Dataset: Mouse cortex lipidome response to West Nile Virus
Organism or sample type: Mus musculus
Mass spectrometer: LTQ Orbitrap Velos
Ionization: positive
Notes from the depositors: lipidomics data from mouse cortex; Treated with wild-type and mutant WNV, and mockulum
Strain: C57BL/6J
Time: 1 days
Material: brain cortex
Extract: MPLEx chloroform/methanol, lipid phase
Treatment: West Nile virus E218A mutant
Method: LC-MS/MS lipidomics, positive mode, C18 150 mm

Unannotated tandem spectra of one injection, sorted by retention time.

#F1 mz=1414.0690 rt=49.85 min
706.649 : 0.83
707.604 : 1.00
708.578 : 0.23
720.645 : 0.12
721.636 : 0.13
889.705 : 0.04
890.695 : 0.06
1354.072 : 0.04

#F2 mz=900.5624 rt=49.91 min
311.276 : 0.06
341.301 : 0.11
438.236 : 0.12
445.309 : 0.24
462.219 : 0.09
528.408 : 0.10
590.557 : 0.07
614.576 : 0.07
616.243 : 0.06
672.242 : 0.17
699.248 : 0.07
715.648 : 1.00
716.482 : 0.15
760.371 : 0.18
802.742 : 0.21
840.549 : 0.08
844.588 : 0.05
865.433 : 0.09
866.795 : 0.21
881.704 : 0.25
882.662 : 0.07
883.893 : 0.06

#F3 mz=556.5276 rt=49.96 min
169.080 : 0.06
450.360 : 0.04
495.369 : 0.07
500.193 : 1.00
501.311 : 0.10

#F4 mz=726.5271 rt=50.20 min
163.183 : 0.37
263.208 : 0.59
264.245 : 0.50
340.308 : 0.54
628.614 : 0.64
670.625 : 0.46
681.678 : 1.00

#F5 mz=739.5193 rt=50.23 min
153.038 : 0.39
192.981 : 0.29
194.020 : 0.23
223.950 : 0.09
265.259 : 0.16
292.279 : 0.60
319.217 : 0.09
341.154 : 0.76
342.321 : 0.28
369.304 : 0.32
386.343 : 0.25
399.337 : 0.33
411.415 : 0.31
416.238 : 0.17
454.327 : 0.42
558.425 : 0.26
559.887 : 1.00
561.763 : 0.36
651.604 : 0.20
653.045 : 0.23
668.753 : 0.60
711.833 : 0.39

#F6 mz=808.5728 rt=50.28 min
184.015 : 1.00
185.017 : 0.25
186.075 : 0.11

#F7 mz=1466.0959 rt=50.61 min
732.677 : 0.84
733.624 : 1.00
734.616 : 0.20
746.631 : 0.13
747.644 : 0.15
915.671 : 0.05
916.723 : 0.07

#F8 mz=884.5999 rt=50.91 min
183.993 : 1.00
185.013 : 0.21
186.021 : 0.09
262.122 : 0.14
574.482 : 0.09
699.681 : 0.60
797.509 : 0.10
866.645 : 0.06

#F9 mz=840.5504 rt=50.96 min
110.117 : 0.05
116.843 : 0.06
184.073 : 0.25
225.046 : 0.06
281.331 : 0.07
292.334 : 0.06
384.226 : 0.06
561.647 : 0.07
634.555 : 0.07
648.252 : 0.07
657.382 : 1.00
795.462 : 0.07

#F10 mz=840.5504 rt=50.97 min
183.994 : 0.09
207.068 : 0.08
418.425 : 0.05
437.259 : 0.05
440.059 : 0.05
528.605 : 0.05
594.339 : 0.05
651.765 : 0.05
653.598 : 0.22
654.864 : 0.19
655.633 : 0.94
657.483 : 1.00
673.754 : 0.05
699.656 : 0.74
701.644 : 0.05
712.189 : 0.05
739.630 : 0.09
740.809 : 0.05
742.785 : 0.33
780.606 : 0.08
781.477 : 0.61
822.787 : 0.06

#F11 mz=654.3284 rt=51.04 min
142.082 : 0.13
143.178 : 0.24
155.109 : 0.14
173.095 : 0.17
182.116 : 0.15
185.189 : 0.19
201.151 : 0.32
208.175 : 0.19
211.090 : 0.19
212.129 : 0.15
222.129 : 0.22
226.235 : 0.28
231.256 : 0.21
239.237 : 0.24
240.169 : 0.19
253.220 : 0.22
341.301 : 0.78
342.380 : 0.98
343.411 : 1.00
368.262 : 0.16
561.617 : 0.15
583.434 : 0.16

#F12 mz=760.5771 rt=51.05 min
184.045 : 0.03
577.850 : 0.07
611.789 : 0.09
650.692 : 0.05
673.513 : 0.37
674.523 : 0.08
680.658 : 0.07
686.631 : 0.04
717.241 : 0.09
760.572 : 1.00

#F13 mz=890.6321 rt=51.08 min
241.992 : 0.06
284.168 : 0.05
611.466 : 0.05
623.514 : 0.10
630.597 : 0.05
649.634 : 0.04
671.665 : 0.21
687.365 : 0.04
705.512 : 0.22
706.326 : 0.05
707.478 : 1.00
719.705 : 0.05
747.814 : 0.06
799.471 : 0.04
805.599 : 0.04
822.012 : 0.08
831.441 : 0.81
832.662 : 0.36
872.633 : 0.07

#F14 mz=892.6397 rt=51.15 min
385.157 : 0.53
521.260 : 0.14
564.362 : 0.74
608.212 : 0.39
623.553 : 0.08
627.680 : 0.06
651.669 : 0.24
707.664 : 0.71
708.635 : 0.08
709.569 : 0.31
715.827 : 0.06
725.641 : 0.13
752.556 : 0.06
794.709 : 0.32
805.552 : 0.45
815.969 : 0.06
833.637 : 0.38
834.670 : 1.00
847.762 : 0.06
856.781 : 0.06
874.821 : 0.07
875.588 : 0.08

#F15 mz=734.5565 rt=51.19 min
184.033 : 1.00
185.018 : 0.30
186.021 : 0.12

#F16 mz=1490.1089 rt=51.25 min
732.617 : 0.84
746.638 : 0.14
758.631 : 1.00
772.675 : 0.12
915.676 : 0.07
941.826 : 0.04
1431.234 : 0.06

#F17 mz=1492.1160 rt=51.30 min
732.669 : 0.59
733.677 : 0.91
734.831 : 0.11
746.883 : 0.11
747.794 : 0.08
758.646 : 1.00
759.672 : 0.88
760.668 : 0.25
772.801 : 0.18
773.750 : 0.19
916.491 : 0.05
941.781 : 0.05
1432.339 : 0.05
1433.175 : 0.07

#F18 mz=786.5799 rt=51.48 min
125.000 : 0.09
184.073 : 1.00
185.077 : 0.40
186.077 : 0.42
187.081 : 0.09

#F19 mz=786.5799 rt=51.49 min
184.054 : 0.93
185.048 : 0.86
185.995 : 1.00
186.983 : 0.04
322.279 : 0.04
446.203 : 0.08
530.421 : 0.08
645.313 : 0.20
688.772 : 0.09
786.581 : 0.49

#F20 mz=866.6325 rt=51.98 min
184.164 : 0.54
284.035 : 0.07
361.220 : 0.06
478.430 : 0.11
482.357 : 0.06
527.210 : 0.14
588.479 : 0.09
612.380 : 0.05
625.696 : 0.14
680.603 : 0.05
681.784 : 0.22
683.480 : 0.24
725.654 : 0.22
751.167 : 0.07
795.714 : 0.09
806.579 : 0.12
807.489 : 1.00
808.550 : 0.68
848.756 : 0.20
849.384 : 0.15

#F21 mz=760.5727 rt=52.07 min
183.994 : 1.00
184.992 : 0.45
185.985 : 0.14
497.274 : 0.06

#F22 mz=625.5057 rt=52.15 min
131.020 : 0.11
143.015 : 0.13
145.048 : 0.14
157.090 : 0.14
159.066 : 0.14
169.053 : 0.15
171.088 : 0.15
183.063 : 0.12
185.101 : 0.15
197.063 : 0.11
199.062 : 0.11
201.180 : 0.13
211.068 : 0.12
213.172 : 0.13
239.241 : 0.19
240.161 : 0.18
313.276 : 0.76
314.260 : 1.00
315.235 : 0.44
367.287 : 0.10
368.337 : 0.16
369.278 : 0.11

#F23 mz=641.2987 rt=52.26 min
267.252 : 0.56
283.347 : 0.17
311.352 : 0.04
340.003 : 0.23
623.186 : 0.09
624.301 : 1.00

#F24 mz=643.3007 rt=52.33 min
268.307 : 0.14
269.219 : 0.16
340.069 : 0.07
341.106 : 0.10
342.046 : 0.14
625.711 : 0.32
626.394 : 1.00

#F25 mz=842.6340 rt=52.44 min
184.120 : 0.05
218.061 : 0.17
479.800 : 0.06
527.263 : 0.10
586.543 : 0.09
634.382 : 0.09
652.113 : 0.31
699.937 : 0.13
700.645 : 0.13
701.610 : 1.00
713.685 : 0.15
782.427 : 0.10
783.734 : 0.06
798.605 : 0.08
800.666 : 0.09
815.487 : 0.06
824.616 : 0.06

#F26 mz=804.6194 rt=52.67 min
198.151 : 0.16
429.297 : 0.04
499.310 : 0.05
540.358 : 0.08
663.615 : 0.12
745.571 : 1.00
789.799 : 0.14

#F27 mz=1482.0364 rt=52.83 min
184.073 : 1.00
204.931 : 0.05
313.389 : 0.06
314.279 : 0.06
321.379 : 0.06
327.873 : 0.06
423.019 : 0.05
492.599 : 0.06
599.487 : 0.11
600.506 : 0.15
649.493 : 0.09
825.131 : 0.06
1000.722 : 0.05
1257.893 : 0.06
1268.145 : 0.10
1297.810 : 0.21
1403.282 : 0.13
1432.207 : 0.06

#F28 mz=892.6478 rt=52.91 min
257.082 : 0.06
385.206 : 0.06
521.320 : 0.08
534.199 : 0.05
564.263 : 0.27
608.307 : 0.08
620.849 : 0.05
637.010 : 0.04
651.789 : 0.09
707.603 : 0.18
708.569 : 0.06
709.465 : 1.00
794.640 : 0.23
805.388 : 0.13
833.364 : 0.84
875.628 : 0.09

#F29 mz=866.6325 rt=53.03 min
184.007 : 0.08
260.057 : 0.05
386.017 : 0.05
528.477 : 0.23
560.354 : 0.05
681.738 : 0.07
725.668 : 1.00
726.625 : 0.07
768.722 : 0.08
779.584 : 0.06
784.537 : 0.04
806.868 : 0.12
807.478 : 0.11
848.625 : 0.08

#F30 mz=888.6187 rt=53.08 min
283.044 : 0.26
297.284 : 0.04
508.756 : 0.05
548.543 : 0.04
624.449 : 0.05
628.677 : 0.19
651.633 : 0.05
703.742 : 0.38
747.829 : 0.07
785.809 : 0.04
790.714 : 0.06
801.669 : 0.05
806.728 : 1.00
813.584 : 0.08
829.350 : 0.09
845.767 : 0.16
870.429 : 0.16

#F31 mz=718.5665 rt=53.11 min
184.032 : 0.31
267.120 : 0.20
269.082 : 0.14
361.388 : 0.07
377.233 : 1.00
379.296 : 0.50
397.229 : 0.21
505.542 : 0.10
577.640 : 0.16
620.539 : 0.20
621.948 : 0.27
692.442 : 0.18
699.452 : 0.26

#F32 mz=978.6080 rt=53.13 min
231.187 : 0.36
330.304 : 0.30
355.125 : 0.39
374.213 : 0.34
592.642 : 0.34
617.511 : 0.36
658.707 : 0.45
713.649 : 0.31
750.649 : 0.50
754.376 : 0.36
783.479 : 0.30
784.624 : 0.34
790.420 : 0.43
826.741 : 0.50
850.087 : 0.47
881.002 : 0.35
904.687 : 0.37
909.820 : 0.81
918.490 : 1.00
940.990 : 0.49
959.748 : 0.41
969.720 : 0.79

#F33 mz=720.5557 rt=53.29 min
184.002 : 1.00
185.028 : 0.19
186.025 : 0.05
579.552 : 0.21

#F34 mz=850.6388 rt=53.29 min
93.070 : 0.06
101.110 : 0.06
115.845 : 0.05
184.073 : 1.00
185.077 : 0.09
186.079 : 0.10
194.999 : 0.07
195.094 : 0.07
202.226 : 0.05
218.056 : 0.12
225.100 : 0.15
355.320 : 0.08
463.160 : 0.06
470.822 : 0.05
501.287 : 0.07
595.244 : 0.06
626.494 : 0.06
630.281 : 0.05
651.529 : 0.12
711.477 : 0.06
784.359 : 0.06

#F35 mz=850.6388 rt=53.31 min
182.917 : 0.08
186.194 : 0.25
225.029 : 0.15
355.309 : 0.14
432.376 : 0.05
625.649 : 0.05
638.728 : 0.08
651.617 : 0.83
665.634 : 1.00
670.934 : 0.13
709.713 : 0.24
752.829 : 0.27
763.790 : 0.10
768.673 : 0.20
818.628 : 0.18
832.769 : 0.15

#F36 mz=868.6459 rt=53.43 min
365.399 : 0.06
482.778 : 0.07
517.532 : 0.05
528.533 : 0.05
584.399 : 0.11
602.484 : 0.28
609.603 : 0.07
649.650 : 0.21
680.697 : 0.05
683.637 : 0.11
685.670 : 0.11
725.730 : 0.06
726.643 : 0.07
727.713 : 1.00
770.782 : 0.13
772.264 : 0.05
798.724 : 0.05
809.793 : 0.21
810.706 : 0.13
837.929 : 0.06
850.492 : 0.13
851.936 : 0.08

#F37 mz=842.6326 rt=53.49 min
635.574 : 0.06
655.685 : 0.10
656.662 : 0.16
657.653 : 1.00
658.355 : 0.07
701.611 : 0.52
744.933 : 0.08
783.640 : 0.14
824.876 : 0.10
825.682 : 0.05

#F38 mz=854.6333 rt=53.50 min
183.972 : 0.62
230.117 : 0.41
462.444 : 0.15
504.339 : 0.17
578.409 : 0.50
595.733 : 0.13
625.544 : 0.31
627.729 : 0.43
643.486 : 0.30
671.748 : 0.30
703.151 : 0.55
756.558 : 0.33
795.405 : 1.00
799.635 : 0.71
836.689 : 0.46

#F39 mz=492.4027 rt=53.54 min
254.048 : 1.00
282.261 : 0.81
437.279 : 0.34
438.260 : 0.16

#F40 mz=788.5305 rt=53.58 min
603.634 : 0.05
647.526 : 0.97
665.586 : 0.06
729.528 : 0.26
745.533 : 1.00

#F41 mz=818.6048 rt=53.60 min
184.022 : 1.00
635.620 : 0.10
759.527 : 0.91

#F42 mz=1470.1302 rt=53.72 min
734.849 : 1.00
735.599 : 0.96
736.505 : 0.27
748.656 : 0.14
749.616 : 0.13
750.612 : 0.04
917.668 : 0.05
918.670 : 0.06

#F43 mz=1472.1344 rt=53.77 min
125.000 : 0.05
184.073 : 1.00
185.077 : 0.21
186.077 : 0.11

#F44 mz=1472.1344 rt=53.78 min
481.354 : 0.04
734.779 : 0.06
735.629 : 1.00
736.588 : 0.71
737.651 : 0.47
738.606 : 0.17
749.620 : 0.19
750.776 : 0.07
918.603 : 0.07
919.935 : 0.20
920.716 : 0.15
921.769 : 0.17
1413.146 : 0.07

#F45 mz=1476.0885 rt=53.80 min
734.587 : 1.00
736.712 : 0.56
737.728 : 0.14
738.717 : 0.29
739.710 : 0.32
740.717 : 0.23
741.958 : 0.12
742.718 : 0.84
749.244 : 0.16
750.792 : 0.19
751.693 : 0.08
752.622 : 0.13
755.569 : 0.17
756.696 : 0.20
823.990 : 0.09
917.744 : 0.09
922.983 : 0.09
924.011 : 0.12
925.907 : 0.08
1417.436 : 0.10
1468.169 : 0.05

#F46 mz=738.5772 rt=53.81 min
125.000 : 0.07
184.073 : 1.00
185.077 : 0.41
186.077 : 0.39
187.081 : 0.09

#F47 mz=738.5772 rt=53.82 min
184.066 : 1.00
185.095 : 0.41
186.007 : 0.36
187.082 : 0.06

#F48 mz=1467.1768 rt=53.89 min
655.207 : 0.04
731.724 : 0.14
732.751 : 0.38
734.624 : 0.51
735.682 : 0.37
745.646 : 0.04
748.789 : 0.08
820.884 : 0.05
917.446 : 0.32
918.569 : 1.00
919.763 : 0.27

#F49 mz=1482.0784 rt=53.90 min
184.073 : 1.00
185.076 : 0.10
198.088 : 0.12
478.330 : 0.10
968.943 : 0.05
1262.686 : 0.06
1267.837 : 0.04
1268.649 : 0.06
1297.309 : 0.10
1403.253 : 0.04
1467.988 : 0.04

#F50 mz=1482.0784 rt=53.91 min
548.701 : 0.06
734.663 : 0.75
735.756 : 0.33
736.715 : 0.23
737.652 : 0.06
744.652 : 0.07
745.687 : 0.18
746.590 : 0.77
747.630 : 0.47
748.666 : 0.61
749.801 : 0.25
750.724 : 0.19
760.859 : 0.05
762.627 : 0.10
985.713 : 0.15
1114.152 : 1.00
1470.215 : 0.04

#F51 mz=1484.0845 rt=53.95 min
570.703 : 0.14
694.636 : 0.13
734.780 : 0.52
735.655 : 1.00
736.659 : 0.51
748.922 : 0.06
750.814 : 0.08
753.824 : 0.31

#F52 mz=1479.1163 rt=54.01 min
733.638 : 0.05
734.759 : 0.66
744.706 : 1.00
745.612 : 0.22
746.820 : 0.08
748.670 : 0.19
749.730 : 0.34
758.777 : 0.09
760.741 : 0.16
761.722 : 0.05
858.614 : 0.09
917.628 : 0.12
927.554 : 0.05
929.244 : 0.06
1111.824 : 0.54
1112.935 : 0.48
1203.962 : 0.12
1419.308 : 0.13
1420.303 : 0.07
1469.753 : 0.06

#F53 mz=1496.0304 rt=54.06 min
734.655 : 0.80
735.641 : 0.73
736.732 : 0.09
748.767 : 0.13
749.673 : 0.12
760.672 : 0.82
761.629 : 1.00
762.695 : 0.13
774.650 : 0.10
775.765 : 0.15
918.758 : 0.05
944.770 : 0.07
1436.244 : 0.13

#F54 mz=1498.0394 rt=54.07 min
364.331 : 0.19
365.290 : 0.10
385.308 : 0.16
734.899 : 0.31
735.631 : 0.59
736.746 : 0.71
737.716 : 0.22
748.598 : 0.50
749.683 : 1.00
750.657 : 0.60
751.731 : 0.06
760.658 : 0.24
761.772 : 0.58
762.670 : 0.69
763.750 : 0.43
775.823 : 0.15
776.775 : 0.12
777.829 : 0.08
945.767 : 0.09
972.055 : 0.08
972.952 : 0.13
1438.181 : 0.18

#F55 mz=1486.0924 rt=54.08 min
567.381 : 0.14
571.553 : 0.39
694.871 : 0.20
695.666 : 0.40
735.624 : 0.14
736.783 : 0.05
752.725 : 0.14
753.656 : 0.32
754.702 : 1.00
755.660 : 0.48
936.769 : 0.19
937.546 : 0.09
1119.449 : 0.18
1428.461 : 0.18

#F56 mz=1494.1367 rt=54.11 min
731.707 : 0.07
732.754 : 0.14
733.733 : 0.08
734.655 : 0.86
748.710 : 0.08
760.613 : 1.00
761.699 : 0.18
762.665 : 0.15
774.713 : 0.20
917.616 : 0.06
943.857 : 0.20
944.784 : 0.24
945.776 : 0.14
1435.140 : 0.06

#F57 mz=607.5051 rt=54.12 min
143.103 : 0.12
235.728 : 0.12
239.229 : 0.05
261.233 : 0.16
279.308 : 1.00
565.926 : 0.07
571.609 : 0.07

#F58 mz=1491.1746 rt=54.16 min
731.614 : 0.56
745.692 : 0.05
756.548 : 0.05
760.651 : 0.83
774.759 : 0.09
943.703 : 1.00

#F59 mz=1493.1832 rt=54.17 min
731.669 : 0.33
732.677 : 0.41
733.719 : 0.11
760.631 : 0.42
761.637 : 0.50
762.644 : 0.13
775.615 : 0.04
943.658 : 0.50
944.677 : 1.00
945.646 : 0.26

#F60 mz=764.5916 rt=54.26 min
184.073 : 1.00
185.077 : 0.41
186.077 : 0.44
187.081 : 0.10

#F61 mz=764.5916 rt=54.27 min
184.093 : 1.00
185.096 : 0.70
186.070 : 0.87
188.141 : 0.14
497.538 : 0.06
499.545 : 0.11
526.481 : 0.07
623.697 : 0.71
721.686 : 0.07

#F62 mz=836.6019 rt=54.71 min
184.041 : 1.00
185.024 : 0.21
186.026 : 0.07
651.584 : 0.27

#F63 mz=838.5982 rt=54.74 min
184.007 : 0.57
185.048 : 0.15
186.013 : 0.13
651.596 : 0.05
652.623 : 0.09
653.570 : 1.00
